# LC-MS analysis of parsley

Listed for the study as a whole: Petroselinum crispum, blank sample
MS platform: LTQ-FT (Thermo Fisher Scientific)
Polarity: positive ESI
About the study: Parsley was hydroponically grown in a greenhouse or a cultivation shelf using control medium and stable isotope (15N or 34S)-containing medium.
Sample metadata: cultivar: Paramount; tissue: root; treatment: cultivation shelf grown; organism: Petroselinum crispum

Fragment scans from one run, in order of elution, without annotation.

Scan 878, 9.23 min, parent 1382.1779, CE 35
# Product m/z, rel. int.
1358.8062, 1.000

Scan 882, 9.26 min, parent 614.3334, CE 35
# Product m/z, rel. int.
542.5740, 0.156
551.0744, 0.122
555.7686, 0.117
568.0143, 1.000
569.0162, 0.459
584.6736, 0.268
585.5269, 0.678
589.6871, 0.168
605.0415, 0.136
607.6757, 0.148

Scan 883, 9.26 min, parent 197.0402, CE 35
# Product m/z, rel. int.
104.9878, 0.078
141.1229, 0.080
150.9897, 1.000
152.9936, 0.056
155.9391, 0.310
168.9756, 0.051
173.9050, 0.075
175.8493, 0.060
179.0858, 0.161
185.1367, 0.057

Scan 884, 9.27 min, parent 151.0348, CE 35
# Product m/z, rel. int.
109.9138, 1.000
127.9174, 0.059

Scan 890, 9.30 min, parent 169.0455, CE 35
# Product m/z, rel. int.
127.9436, 1.000
145.8469, 0.076

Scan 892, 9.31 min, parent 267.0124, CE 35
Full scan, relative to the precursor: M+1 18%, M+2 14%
# Product m/z, rel. int.
225.9455, 1.000
243.2854, 0.053
243.9111, 0.173

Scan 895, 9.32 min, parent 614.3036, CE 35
# Product m/z, rel. int.
567.9149, 1.000
568.8397, 0.108
584.7314, 0.287
585.5704, 0.461
586.8566, 0.079

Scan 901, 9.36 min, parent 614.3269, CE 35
# Product m/z, rel. int.
567.9249, 1.000
568.9387, 0.193
584.3249, 0.090
585.2586, 0.474
586.1822, 0.076

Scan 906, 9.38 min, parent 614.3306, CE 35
# Product m/z, rel. int.
567.8841, 1.000
568.9623, 0.132
584.5820, 0.104
585.4513, 0.409

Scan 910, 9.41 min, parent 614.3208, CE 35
# Product m/z, rel. int.
567.4214, 0.106
568.0266, 1.000
568.9221, 0.113
585.2991, 0.490
586.6888, 0.049

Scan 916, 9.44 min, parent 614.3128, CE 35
# Product m/z, rel. int.
567.8754, 1.000
568.8541, 0.082
585.3137, 0.472

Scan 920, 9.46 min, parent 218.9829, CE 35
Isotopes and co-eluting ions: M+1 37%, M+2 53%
# Product m/z, rel. int.
200.8750, 1.000
